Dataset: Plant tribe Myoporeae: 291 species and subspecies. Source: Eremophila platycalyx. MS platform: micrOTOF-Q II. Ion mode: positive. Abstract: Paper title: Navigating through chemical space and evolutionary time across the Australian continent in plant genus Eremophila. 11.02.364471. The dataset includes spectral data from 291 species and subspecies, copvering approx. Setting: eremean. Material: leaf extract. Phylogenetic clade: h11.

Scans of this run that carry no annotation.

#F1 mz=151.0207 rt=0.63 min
BEGIN PEAKS
66.0184, 290;
68.9815, 999;
69.9834, 57;
70.9795, 78;
82.0122, 233;
84.0137, 32;
86.9924, 187;
88.9860, 41;
96.9901, 92;
98.0333, 35;
105.0019, 32;
110.0089, 393;
111.0091, 93;
112.0041, 88;
128.0203, 191;
129.0164, 57
END PEAKS

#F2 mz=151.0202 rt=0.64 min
BEGIN PEAKS
66.0187, 262;
66.0433, 38;
67.0186, 44;
68.0187, 42;
68.9813, 999;
69.9823, 92;
70.9791, 135;
82.0143, 168;
83.0118, 29;
84.0211, 24;
86.9923, 215;
96.9887, 139;
100.0217, 29;
104.9996, 41;
110.0092, 477;
111.0119, 53;
112.0076, 45;
128.0175, 261;
129.0242, 49;
130.0170, 29
END PEAKS

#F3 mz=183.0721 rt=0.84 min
BEGIN PEAKS
69.0332, 999;
71.0487, 126;
73.0269, 49;
81.0345, 57;
83.0496, 164;
85.0300, 257;
87.0446, 93;
91.0537, 147;
92.0525, 71;
95.0475, 68;
99.0455, 113;
105.0696, 64;
119.0518, 55;
123.0384, 61;
129.0592, 60;
136.0762, 75
END PEAKS

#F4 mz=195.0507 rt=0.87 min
BEGIN PEAKS
65.0374, 38;
67.0529, 33;
77.0383, 400;
78.0422, 44;
79.0548, 132;
80.0555, 27;
81.0325, 101;
81.0731, 131;
91.0543, 546;
92.0592, 51;
93.0699, 338;
94.0689, 30;
95.0497, 63;
103.0541, 246;
105.0698, 65;
106.0424, 36;
107.0571, 30;
109.0667, 36;
119.0476, 35;
120.0805, 38;
121.0644, 999;
122.0692, 81;
131.0543, 34;
134.0263, 46;
149.0605, 250;
159.0435, 53;
177.0719, 30
END PEAKS

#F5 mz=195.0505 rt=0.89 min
BEGIN PEAKS
65.0358, 21;
77.0384, 547;
78.0438, 69;
79.0534, 216;
81.0336, 116;
81.0679, 135;
91.0543, 486;
92.0563, 59;
93.0691, 377;
94.0695, 23;
95.0484, 85;
103.0542, 256;
104.0547, 25;
105.0430, 82;
105.0683, 76;
109.0285, 22;
121.0650, 999;
122.0711, 60;
122.1158, 20;
131.0508, 43;
134.0548, 29;
149.0615, 190;
150.0594, 52
END PEAKS

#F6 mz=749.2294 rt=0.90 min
BEGIN PEAKS
149.0609, 91;
163.0600, 33;
167.0692, 77;
177.0545, 110;
195.0657, 999;
196.0687, 99;
213.0761, 872;
214.0802, 83;
339.1067, 30;
357.1181, 40;
375.1270, 29
END PEAKS

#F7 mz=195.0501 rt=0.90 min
BEGIN PEAKS
77.0374, 425;
78.0434, 22;
79.0530, 78;
81.0351, 73;
81.0696, 113;
91.0544, 534;
92.0590, 52;
93.0707, 409;
103.0537, 248;
104.0570, 28;
105.0429, 52;
105.0719, 61;
107.0524, 31;
119.0514, 28;
121.0649, 999;
122.0705, 66;
131.0506, 46;
132.0524, 22;
133.0644, 42;
149.0605, 177;
159.0443, 34
END PEAKS

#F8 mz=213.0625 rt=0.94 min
BEGIN PEAKS
69.0127, 45;
77.0388, 160;
79.0549, 138;
81.0328, 58;
81.0686, 177;
91.0547, 129;
93.0702, 308;
94.0768, 49;
103.0540, 137;
105.0423, 47;
105.0700, 84;
109.0253, 52;
111.0440, 66;
121.0641, 999;
122.0644, 113;
123.0535, 45;
131.0455, 74;
149.0600, 212;
150.0544, 53;
187.1295, 44
END PEAKS

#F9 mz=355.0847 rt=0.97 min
BEGIN PEAKS
77.0340, 37;
107.0491, 31;
111.0457, 33;
117.0405, 36;
121.0648, 117;
145.0295, 49;
149.0593, 282;
163.0387, 999;
164.0406, 104;
177.0551, 267;
181.0529, 30;
195.0677, 162
END PEAKS

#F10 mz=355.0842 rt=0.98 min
BEGIN PEAKS
97.0452, 28;
103.0573, 27;
121.0590, 46;
145.0296, 88;
149.0573, 230;
150.0747, 26;
163.0386, 999;
164.0464, 120;
177.0529, 225;
195.0643, 205;
195.1235, 40
END PEAKS

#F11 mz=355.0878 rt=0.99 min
BEGIN PEAKS
81.0687, 40;
135.0460, 104;
149.0580, 404;
163.0390, 999;
164.0394, 81;
177.0587, 192;
181.0505, 40;
195.0686, 214;
265.0898, 35
END PEAKS

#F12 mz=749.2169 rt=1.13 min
BEGIN PEAKS
145.0509, 38;
149.0593, 153;
163.0647, 34;
167.0723, 66;
177.0561, 137;
178.0613, 21;
195.0657, 999;
196.0675, 128;
213.0748, 896;
213.1595, 22;
214.0788, 127;
215.0687, 22;
325.1682, 24;
339.1183, 26;
357.1215, 34;
371.1164, 26;
375.1281, 57
END PEAKS

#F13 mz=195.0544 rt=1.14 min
BEGIN PEAKS
77.0374, 414;
79.0558, 181;
81.0700, 169;
91.0544, 434;
93.0694, 344;
94.0734, 49;
95.0499, 48;
103.0537, 281;
105.0473, 60;
105.0648, 60;
107.0465, 43;
121.0643, 999;
122.0675, 67;
131.0478, 43;
149.0606, 187;
150.0644, 51
END PEAKS

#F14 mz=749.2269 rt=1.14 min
BEGIN PEAKS
149.0594, 82;
163.0565, 45;
167.0712, 39;
177.0540, 101;
178.0545, 24;
195.0654, 999;
196.0715, 113;
197.0769, 31;
213.0752, 630;
214.0796, 76;
215.0859, 29;
289.0916, 24;
325.1082, 25;
339.1032, 24;
357.1195, 26;
375.1261, 43
END PEAKS

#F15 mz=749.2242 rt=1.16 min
BEGIN PEAKS
149.0598, 79;
163.0591, 23;
167.0699, 97;
177.0556, 98;
178.0616, 32;
195.0658, 999;
196.0666, 78;
197.0827, 23;
213.0750, 875;
214.0840, 108;
215.0758, 21;
326.1127, 22;
339.1036, 30;
357.1187, 44;
375.1289, 52
END PEAKS

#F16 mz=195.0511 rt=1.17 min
BEGIN PEAKS
77.0378, 408;
78.0425, 54;
79.0549, 114;
80.0604, 28;
81.0315, 137;
81.0673, 130;
91.0545, 461;
92.0604, 29;
93.0693, 370;
94.0755, 32;
95.0480, 50;
96.0503, 32;
103.0535, 347;
105.0442, 41;
105.0660, 58;
109.0288, 41;
119.0454, 38;
121.0639, 999;
122.0715, 102;
134.0330, 32;
149.0577, 188;
150.0621, 44;
159.0415, 28;
177.0588, 38
END PEAKS

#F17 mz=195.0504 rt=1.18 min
BEGIN PEAKS
77.0376, 366;
78.0428, 32;
79.0529, 77;
81.0328, 83;
81.0697, 172;
91.0555, 425;
93.0697, 397;
94.0723, 39;
94.0935, 34;
95.0453, 29;
103.0547, 218;
105.0448, 32;
107.0461, 58;
109.0644, 55;
115.0567, 24;
119.0457, 32;
121.0647, 999;
122.0679, 147;
123.0716, 23;
131.0487, 51;
135.0572, 24;
149.0595, 160;
150.0644, 28;
159.0483, 38
END PEAKS

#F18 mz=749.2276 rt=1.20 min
BEGIN PEAKS
149.0600, 81;
163.0600, 37;
167.0686, 84;
177.0546, 100;
195.0656, 999;
196.0689, 98;
213.0753, 839;
214.0800, 91;
339.1050, 27;
357.1177, 45;
375.1310, 37
END PEAKS

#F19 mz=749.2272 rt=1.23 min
BEGIN PEAKS
149.0583, 68;
163.0614, 30;
167.0706, 71;
177.0545, 120;
195.0655, 999;
196.0693, 104;
213.0762, 848;
214.0801, 84;
339.1032, 20;
357.1179, 27;
375.1237, 32
END PEAKS

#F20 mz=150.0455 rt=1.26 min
BEGIN PEAKS
65.0357, 75;
77.0385, 999;
78.0438, 167;
79.0514, 64;
81.0352, 80;
81.0676, 92;
91.0562, 800;
93.0707, 108;
95.0513, 118;
103.0566, 151;
105.0423, 111;
121.0642, 258;
134.0322, 59
END PEAKS

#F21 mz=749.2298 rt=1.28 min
BEGIN PEAKS
149.0592, 99;
163.0601, 28;
167.0707, 48;
177.0539, 121;
195.0656, 999;
196.0692, 87;
213.0759, 828;
214.0785, 88;
325.1160, 22;
339.1067, 23;
357.1212, 28;
375.1277, 28
END PEAKS

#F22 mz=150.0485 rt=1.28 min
BEGIN PEAKS
65.0390, 65;
77.0383, 999;
78.0444, 78;
79.0547, 46;
81.0315, 86;
91.0537, 559;
92.0606, 40;
93.0701, 126;
95.0495, 57;
103.0529, 202;
105.0470, 60;
121.0637, 224
END PEAKS

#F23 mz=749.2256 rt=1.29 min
BEGIN PEAKS
149.0578, 81;
163.0608, 29;
167.0709, 58;
177.0553, 104;
195.0648, 999;
196.0684, 94;
213.0758, 896;
214.0789, 75;
339.1075, 24;
357.1156, 42;
375.1312, 24
END PEAKS

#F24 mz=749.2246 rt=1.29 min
BEGIN PEAKS
149.0602, 76;
163.0600, 30;
167.0684, 69;
177.0560, 81;
195.0649, 999;
196.0691, 110;
213.0761, 758;
214.0787, 80;
357.1204, 34;
375.1292, 24
END PEAKS

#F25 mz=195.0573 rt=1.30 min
BEGIN PEAKS
69.0004, 26;
71.0380, 22;
75.0235, 23;
77.0386, 445;
78.0423, 89;
79.0547, 111;
81.0356, 64;
81.0723, 69;
91.0549, 488;
92.0580, 31;
93.0697, 467;
94.0751, 33;
95.0473, 43;
103.0542, 255;
104.0585, 23;
105.0446, 86;
105.0685, 62;
107.0463, 22;
121.0654, 999;
122.0670, 120;
131.0490, 41;
134.0381, 28;
135.0382, 22;
149.0603, 225;
167.1043, 23
END PEAKS

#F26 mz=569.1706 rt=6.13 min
BEGIN PEAKS
117.0340, 50;
177.0550, 999;
177.1537, 46;
178.0603, 181;
195.0649, 251;
213.0689, 60;
389.1413, 54
END PEAKS

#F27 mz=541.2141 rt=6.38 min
BEGIN PEAKS
77.0381, 50;
81.0699, 125;
85.0265, 72;
93.0700, 55;
121.0990, 89;
127.0390, 91;
145.0501, 82;
149.0565, 84;
149.0968, 999;
150.1001, 70;
167.1064, 542;
168.1110, 128;
169.1252, 53;
177.0587, 95;
195.0687, 202;
228.0807, 56;
237.0692, 75;
293.1363, 143;
294.1392, 52;
311.1490, 395;
312.1527, 152;
313.1455, 82;
329.1593, 361;
330.1556, 70;
331.1528, 88
END PEAKS

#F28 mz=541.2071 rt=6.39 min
BEGIN PEAKS
81.0685, 85;
93.0678, 53;
97.0306, 48;
121.1029, 46;
127.0340, 82;
139.1282, 53;
145.0506, 97;
149.0608, 92;
149.0952, 999;
150.1001, 134;
167.1051, 662;
168.1105, 47;
177.0551, 154;
177.1203, 52;
195.0635, 100;
217.2010, 45;
251.1253, 45;
293.1321, 196;
294.1464, 55;
311.1510, 380;
312.1493, 114;
329.1595, 505;
330.1651, 85;
331.1634, 71;
345.1668, 46;
439.4731, 48
END PEAKS

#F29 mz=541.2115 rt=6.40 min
BEGIN PEAKS
81.0694, 205;
97.0244, 57;
121.1044, 138;
147.0461, 79;
149.0562, 100;
149.0945, 999;
150.0973, 103;
163.0459, 57;
167.1057, 666;
168.1089, 73;
177.0505, 110;
179.0635, 82;
179.1395, 49;
195.0603, 68;
293.1339, 242;
294.1578, 52;
311.1485, 475;
312.1511, 53;
329.1597, 431;
330.1559, 103;
330.2057, 71;
331.1640, 65
END PEAKS

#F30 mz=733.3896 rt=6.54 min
BEGIN PEAKS
229.1929, 104;
239.1781, 524;
240.1793, 90;
257.1928, 226;
285.1870, 323;
303.1953, 999;
304.1978, 163;
313.1808, 315;
314.2029, 55;
331.1930, 995;
331.3306, 66;
332.1940, 364;
333.1691, 56;
333.2092, 70;
349.2056, 664;
349.3071, 60;
350.1981, 102;
350.2370, 66;
367.2195, 173;
368.2367, 54
END PEAKS

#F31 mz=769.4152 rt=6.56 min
BEGIN PEAKS
155.0845, 40;
239.1783, 250;
240.1831, 65;
257.1888, 164;
285.1823, 132;
286.1968, 42;
303.1980, 700;
304.2014, 108;
313.1838, 128;
331.1893, 999;
332.1846, 149;
349.1963, 704;
350.2060, 167;
367.2034, 243;
368.2135, 83;
733.4141, 84
END PEAKS

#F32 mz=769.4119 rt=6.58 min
BEGIN PEAKS
191.1534, 41;
209.1466, 38;
229.1467, 39;
239.1745, 407;
240.1893, 65;
257.1869, 280;
285.1810, 197;
286.1975, 53;
303.1922, 433;
303.3271, 42;
304.1950, 107;
313.1788, 163;
314.1867, 128;
331.1884, 999;
331.3667, 33;
332.1960, 244;
349.1982, 573;
350.1970, 175;
367.2115, 324;
368.2084, 136;
379.1161, 36;
524.6833, 38;
561.3826, 34;
733.4109, 46
END PEAKS

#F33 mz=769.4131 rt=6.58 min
BEGIN PEAKS
141.0755, 32;
231.1712, 31;
239.1800, 259;
240.1877, 37;
245.1160, 31;
257.1920, 150;
258.2009, 38;
285.1790, 260;
286.1896, 64;
303.1945, 537;
304.1928, 80;
304.2596, 40;
313.1818, 108;
314.1821, 104;
331.1883, 999;
331.3136, 34;
332.1947, 121;
348.1844, 31;
349.0147, 32;
349.2009, 706;
350.2034, 110;
367.2051, 391;
368.2052, 139;
368.2719, 40;
733.4104, 64;
734.4498, 33
END PEAKS

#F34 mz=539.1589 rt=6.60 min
BEGIN PEAKS
81.0696, 29;
85.0629, 23;
93.0770, 21;
109.0593, 21;
133.0643, 41;
135.0779, 22;
149.0908, 24;
151.0739, 163;
161.0600, 194;
163.0369, 422;
164.0457, 52;
179.0695, 999;
180.0726, 107;
181.0486, 447;
182.0542, 69;
188.0310, 21;
197.0801, 475;
198.0866, 45;
207.0756, 26;
278.0753, 21;
305.0754, 20;
307.2521, 22;
323.1104, 48;
359.1121, 30;
377.1163, 61
END PEAKS

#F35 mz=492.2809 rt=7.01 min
BEGIN PEAKS
98.0960, 151;
99.0962, 49;
107.0888, 56;
144.1029, 999;
145.1028, 181;
177.0554, 151;
178.0548, 52
END PEAKS

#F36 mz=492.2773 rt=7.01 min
BEGIN PEAKS
98.0956, 136;
144.1009, 999;
145.1045, 82;
149.1081, 31;
177.0627, 64;
293.1294, 34
END PEAKS

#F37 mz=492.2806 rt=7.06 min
BEGIN PEAKS
98.0939, 78;
144.1023, 999;
145.1024, 66;
149.0927, 64;
165.0981, 29;
177.0536, 61;
329.1586, 27;
329.1960, 28;
331.1948, 30;
375.7454, 33
END PEAKS

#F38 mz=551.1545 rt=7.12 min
BEGIN PEAKS
125.0240, 47;
127.0355, 44;
149.0575, 158;
149.0889, 38;
162.0534, 31;
163.0420, 90;
164.0356, 32;
167.0723, 42;
177.0541, 999;
178.0565, 133;
195.0644, 421;
196.0681, 60;
219.0587, 47;
220.1087, 34;
247.0558, 90;
248.0629, 32;
265.0735, 133;
307.1785, 31;
321.0997, 33;
325.1079, 69;
327.1330, 50;
335.0919, 63;
339.0948, 85;
343.1101, 59;
353.1022, 67;
371.1105, 188;
372.1138, 96;
389.1306, 34
END PEAKS

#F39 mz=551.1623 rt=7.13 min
BEGIN PEAKS
85.0321, 50;
125.0189, 77;
149.0572, 183;
163.0394, 49;
167.0659, 57;
177.0549, 999;
178.0552, 170;
179.0512, 46;
181.0589, 39;
195.0650, 588;
201.0517, 97;
211.1037, 41;
219.0610, 80;
247.0601, 175;
248.0477, 41;
265.0697, 120;
281.1301, 43;
283.0935, 71;
325.1022, 98;
335.0952, 79;
339.1151, 57;
343.1126, 123;
343.9616, 46;
353.1060, 108;
355.1057, 40;
371.1083, 192;
372.1059, 74;
389.1299, 65
END PEAKS

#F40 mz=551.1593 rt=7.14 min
BEGIN PEAKS
126.0186, 38;
127.0375, 45;
149.0585, 119;
150.0596, 43;
163.0351, 46;
164.0471, 35;
167.0685, 66;
177.0543, 999;
178.0566, 128;
185.0549, 35;
195.0630, 440;
196.0693, 64;
247.0600, 68;
265.0761, 46;
309.1108, 54;
321.0919, 41;
325.1072, 134;
327.1206, 71;
335.0919, 48;
343.1319, 95;
353.1041, 52;
354.1075, 39;
371.1064, 97;
371.1548, 80;
372.1065, 50;
373.1300, 35;
389.1245, 49;
391.1075, 32
END PEAKS

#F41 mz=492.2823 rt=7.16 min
BEGIN PEAKS
98.0948, 129;
99.0990, 22;
144.1018, 999;
145.1059, 71;
177.0608, 43
END PEAKS

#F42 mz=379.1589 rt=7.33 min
BEGIN PEAKS
81.0675, 72;
93.0717, 49;
105.0693, 69;
121.0648, 185;
134.0659, 45;
149.0594, 999;
150.0663, 88;
159.0446, 35;
167.0720, 132;
177.0529, 538;
178.0617, 82;
195.0681, 111;
196.0635, 30;
242.0957, 35
END PEAKS

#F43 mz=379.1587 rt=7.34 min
BEGIN PEAKS
79.0559, 38;
81.0704, 71;
103.0622, 26;
105.0687, 31;
121.0655, 278;
133.0777, 21;
149.0603, 999;
150.0615, 126;
167.0698, 167;
168.0710, 35;
177.0545, 640;
178.0580, 80;
195.0659, 118
END PEAKS

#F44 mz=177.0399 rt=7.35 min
BEGIN PEAKS
65.0387, 65;
71.0128, 153;
77.0386, 999;
78.0402, 78;
79.0551, 384;
81.0340, 103;
81.0686, 62;
82.0749, 44;
91.0555, 694;
92.0636, 67;
93.0703, 509;
95.0486, 75;
102.0495, 63;
103.0531, 758;
103.0890, 70;
104.0576, 103;
105.0445, 138;
105.0703, 504;
106.0743, 48;
107.0487, 99;
121.0645, 530;
131.0485, 684;
132.0546, 92;
134.0448, 52;
149.0584, 83;
159.0454, 264;
160.0564, 58;
162.0327, 99
END PEAKS

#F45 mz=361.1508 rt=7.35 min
BEGIN PEAKS
81.0694, 218;
93.0742, 98;
105.0727, 58;
106.0669, 54;
107.0480, 78;
107.0810, 50;
121.0652, 277;
121.0992, 114;
122.0666, 72;
123.0782, 79;
131.0476, 97;
147.0442, 96;
149.0607, 433;
149.0938, 521;
150.0640, 143;
151.0769, 59;
159.0436, 214;
167.1097, 116;
177.0541, 999;
177.1462, 48;
178.0553, 55;
193.0525, 273;
194.0558, 49;
195.0730, 58;
239.1103, 54;
267.1122, 47;
297.2112, 61
END PEAKS

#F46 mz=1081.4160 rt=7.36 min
BEGIN PEAKS
177.0557, 184;
178.0576, 22;
195.0638, 188;
343.1531, 315;
344.1534, 75;
361.1637, 881;
362.1657, 165;
363.1705, 36;
379.1737, 999;
380.1778, 246;
381.1832, 22;
523.2000, 22;
541.2302, 49
END PEAKS

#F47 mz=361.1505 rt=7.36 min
BEGIN PEAKS
77.0358, 51;
79.0526, 63;
81.0709, 234;
91.0521, 56;
93.0703, 129;
105.0681, 89;
111.0444, 93;
121.0666, 214;
121.0987, 170;
131.0482, 86;
131.0865, 77;
141.0976, 48;
149.0594, 683;
149.0964, 670;
150.0618, 124;
150.0971, 114;
159.0439, 208;
167.0741, 57;
167.1053, 106;
175.0397, 90;
177.0547, 999;
178.0587, 53;
193.0510, 315;
193.1570, 50;
195.0677, 49;
271.1674, 61;
273.2057, 50;
297.1356, 48
END PEAKS

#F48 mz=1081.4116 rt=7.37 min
BEGIN PEAKS
177.0556, 226;
178.0562, 26;
195.0645, 185;
343.1525, 317;
344.1553, 64;
361.1629, 860;
362.1658, 189;
363.1736, 23;
379.1737, 999;
380.1800, 193;
381.1747, 34;
523.2208, 24;
541.2191, 48;
542.2316, 21
END PEAKS

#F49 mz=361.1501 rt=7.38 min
BEGIN PEAKS
77.0447, 52;
81.0704, 309;
93.0683, 215;
105.0706, 99;
108.0514, 54;
111.0431, 84;
121.0657, 225;
121.1014, 168;
122.0627, 66;
131.0500, 105;
131.0805, 64;
139.1119, 72;
149.0602, 850;
149.0950, 986;
150.0632, 90;
150.0968, 155;
159.0448, 269;
167.0671, 101;
167.1054, 60;
177.0556, 999;
178.0595, 70;
179.0519, 78;
193.0504, 348;
195.0643, 70;
213.0893, 68;
217.0795, 53;
273.1477, 61;
297.1473, 50
END PEAKS

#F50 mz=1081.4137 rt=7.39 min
BEGIN PEAKS
177.0537, 224;
178.0558, 30;
195.0646, 189;
343.1519, 368;
344.1570, 73;
361.1639, 832;
362.1691, 179;
379.1734, 999;
380.1777, 218;
381.1824, 27;
541.2231, 43
END PEAKS

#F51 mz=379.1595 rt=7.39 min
BEGIN PEAKS
79.0512, 22;
81.0689, 45;
91.0546, 22;
93.0680, 32;
105.0711, 32;
121.0647, 222;
122.0676, 32;
149.0600, 999;
150.0622, 93;
159.0442, 31;
167.0717, 91;
177.0541, 430;
178.0615, 62;
195.0621, 70
END PEAKS
